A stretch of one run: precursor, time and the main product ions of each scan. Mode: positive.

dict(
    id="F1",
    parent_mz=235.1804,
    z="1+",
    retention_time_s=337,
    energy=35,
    peakList=[(86.0964,999)]
)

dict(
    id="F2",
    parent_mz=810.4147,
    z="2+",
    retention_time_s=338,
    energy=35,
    peakList=[(1222.6169,114),(1221.6134,160),(1166.5988,65),(1165.5948,212),(1164.5912,338),(1066.5258,81),(1065.5231,145),(994.4863,73),(793.3932,67),(788.4062,113),(787.9048,161),(737.3845,245),(736.8826,660),(736.3820,999),(722.8858,142),(722.3845,177),(680.8419,193),(680.3414,542),(679.8398,715),(666.8457,83),(666.3432,181),(665.8420,234)]
)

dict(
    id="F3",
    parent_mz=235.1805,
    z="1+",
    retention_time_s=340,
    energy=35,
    peakList=[(86.0964,999)]
)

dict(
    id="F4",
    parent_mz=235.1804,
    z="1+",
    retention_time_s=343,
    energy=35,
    peakList=[(86.0964,999)]
)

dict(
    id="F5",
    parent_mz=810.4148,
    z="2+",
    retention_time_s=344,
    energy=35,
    peakList=[(1222.6177,131),(1221.6134,170),(1166.5997,73),(1165.5959,217),(1164.5917,361),(1066.5250,81),(1065.5237,147),(994.4869,79),(793.3940,70),(788.4062,116),(787.9047,159),(737.3849,249),(736.8828,692),(736.3823,999),(722.8860,154),(722.3845,174),(680.8421,208),(680.3416,563),(679.8401,729),(666.8461,86),(666.3436,204),(665.8424,251)]
)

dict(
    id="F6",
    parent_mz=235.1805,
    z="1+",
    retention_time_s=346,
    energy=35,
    peakList=[(86.0964,999)]
)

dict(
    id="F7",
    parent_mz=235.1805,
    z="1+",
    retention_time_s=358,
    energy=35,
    peakList=[(86.0964,999)]
)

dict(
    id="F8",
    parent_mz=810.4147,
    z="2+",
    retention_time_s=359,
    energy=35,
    peakList=[(1222.6158,125),(1221.6130,173),(1166.5986,77),(1165.5958,219),(1164.5914,346),(1066.5262,90),(1065.5229,146),(994.4874,79),(793.3937,71),(788.4059,99),(787.9047,164),(737.3844,250),(736.8825,677),(736.3821,999),(722.8859,149),(722.3840,191),(680.8420,205),(680.3414,581),(679.8398,751),(666.8455,83),(666.3434,201),(665.8424,239)]
)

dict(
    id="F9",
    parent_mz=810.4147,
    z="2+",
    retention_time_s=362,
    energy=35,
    peakList=[(1222.6154,113),(1221.6135,154),(1166.5972,72),(1165.5958,213),(1164.5916,330),(1066.5264,81),(1065.5233,137),(994.4874,69),(793.3926,69),(788.4067,119),(787.9048,154),(737.3846,261),(736.8826,706),(736.3821,999),(722.8867,142),(722.3841,173),(680.8420,195),(680.3417,543),(679.8399,709),(666.8452,79),(666.3436,185),(665.8422,231)]
)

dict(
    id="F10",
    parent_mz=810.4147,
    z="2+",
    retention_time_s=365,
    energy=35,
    peakList=[(1222.6173,110),(1221.6130,150),(1166.6010,64),(1165.5956,205),(1164.5912,338),(1066.5255,76),(1065.5233,135),(994.4869,76),(793.3929,65),(788.4062,109),(787.9044,164),(737.3846,245),(736.8826,692),(736.3821,999),(722.8860,137),(722.3843,174),(680.8420,204),(680.3415,526),(679.8399,687),(666.8453,82),(666.3433,186),(665.8423,229)]
)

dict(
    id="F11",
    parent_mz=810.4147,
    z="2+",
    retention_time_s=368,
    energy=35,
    peakList=[(1222.6182,160),(1221.6133,232),(1166.5984,94),(1165.5959,273),(1164.5912,427),(1066.5259,101),(1065.5232,182),(994.4865,90),(793.3934,72),(788.4066,115),(787.9047,157),(737.3848,317),(736.8827,773),(736.3823,999),(722.8862,167),(722.3843,205),(680.8422,231),(680.3417,652),(679.8400,867),(666.8458,94),(666.3436,240),(665.8424,295)]
)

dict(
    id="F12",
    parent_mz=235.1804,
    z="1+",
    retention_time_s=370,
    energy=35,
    peakList=[(86.0964,999)]
)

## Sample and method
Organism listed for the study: Chlamydomonas reinhardtii
Acquired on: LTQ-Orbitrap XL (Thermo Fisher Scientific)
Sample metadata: strain: C-9; organism: Chlamydomonas reinhardtii
Data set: Chlamydomonas reinhardtii metabolite analysis
Accession: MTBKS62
